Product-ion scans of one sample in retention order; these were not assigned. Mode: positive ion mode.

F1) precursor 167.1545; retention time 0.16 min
- 84.9599 100
- 102.9704 14
- 120.9811 3
- 125.9866 5
- 143.9971 6
- 167.1545 11

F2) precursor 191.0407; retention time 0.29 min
- 62.9822 7
- 80.9481 8
- 82.9450 1
- 83.0217 1
- 84.0809 1
- 132.8898 1
- 132.9876 5
- 133.0651 1
- 134.0192 8
- 135.0032 16
- 146.0273 2
- 173.0301 22
- 174.0142 2
- 174.0337 1
- 174.1492 1
- 174.9981 1
- 191.0407 100

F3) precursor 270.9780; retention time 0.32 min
- 80.9481 100
- 82.9451 20
- 104.9925 6
- 135.0032 41
- 212.9998 14
- 234.9817 23

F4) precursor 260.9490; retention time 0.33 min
- 72.0811 4
- 80.9481 35
- 82.9451 12
- 85.0286 7
- 135.0032 100
- 194.0228 3
- 216.1233 7
- 229.0322 7
- 244.1182 8

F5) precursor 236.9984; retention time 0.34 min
- 62.9822 12
- 80.9481 10
- 82.9451 5
- 90.9768 8
- 103.0132 23
- 132.9875 100
- 133.9909 4
- 147.0032 10
- 156.9873 6
- 169.9860 6
- 176.0661 64
- 177.0248 3
- 177.0615 6
- 177.0694 10
- 179.0295 4
- 202.0715 5
- 220.0820 5
- 236.9983 27

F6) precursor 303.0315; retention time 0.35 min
- 80.9481 21
- 82.9451 10
- 90.9768 6
- 135.0032 35
- 150.0139 3
- 164.9210 6
- 176.0298 4
- 176.0662 100
- 177.0613 5
- 177.0695 12
- 184.9802 11
- 191.0408 4
- 234.9818 4
- 245.0751 6

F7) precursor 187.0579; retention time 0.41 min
- 55.9349 9
- 72.0811 7
- 74.0968 8
- 84.0445 10
- 84.9599 11
- 86.0966 6
- 98.0965 6
- 114.0665 6
- 116.9519 9
- 119.9754 11
- 128.9510 12
- 130.0866 10
- 140.0708 6
- 142.1228 6
- 163.9404 7
- 169.0358 7
- 170.0814 8
- 187.0581 100

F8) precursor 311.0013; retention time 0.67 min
- 57.0093 3
- 116.0021 5
- 165.0545 6
- 165.2145 5
- 168.0265 4
- 180.0882 100
- 182.0817 4
- 208.0289 18
- 214.0841 4
- 226.0390 6
- 281.8209 5
- 287.9850 65
- 288.0130 5
- 288.9879 9
- 305.9961 22

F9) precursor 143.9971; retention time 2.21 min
- 72.0811 4
- 84.9598 100
- 100.1122 19
- 102.9704 14
- 114.1153 13
- 120.9810 3
- 121.9664 6

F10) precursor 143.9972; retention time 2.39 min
- 72.0811 4
- 84.9599 100
- 100.1122 22
- 102.9705 13
- 114.1155 17
- 120.9812 3
- 121.9665 5

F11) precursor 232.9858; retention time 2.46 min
- 84.9600 6
- 91.8925 4
- 93.9499 3
- 116.0010 3
- 125.9363 14
- 153.0289 100
- 154.0324 9
- 171.1380 5
- 186.9594 4
- 193.9045 4
- 204.9344 4
- 210.9503 5
- 225.0945 4
- 228.0796 4
- 232.9859 93

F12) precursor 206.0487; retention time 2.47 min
- 51.9113 4
- 57.0115 4
- 58.0657 9
- 62.9795 4
- 76.8945 5
- 79.8791 4
- 84.9599 100
- 90.9769 5
- 91.8916 6
- 100.1191 4
- 102.9705 16
- 125.9866 39
- 143.9972 38

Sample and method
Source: Homo sapiens
Acquired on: Q Exactive
Run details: material: serum
Data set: U19 T1000 Serum Untargeted Metabolomics
Keywords: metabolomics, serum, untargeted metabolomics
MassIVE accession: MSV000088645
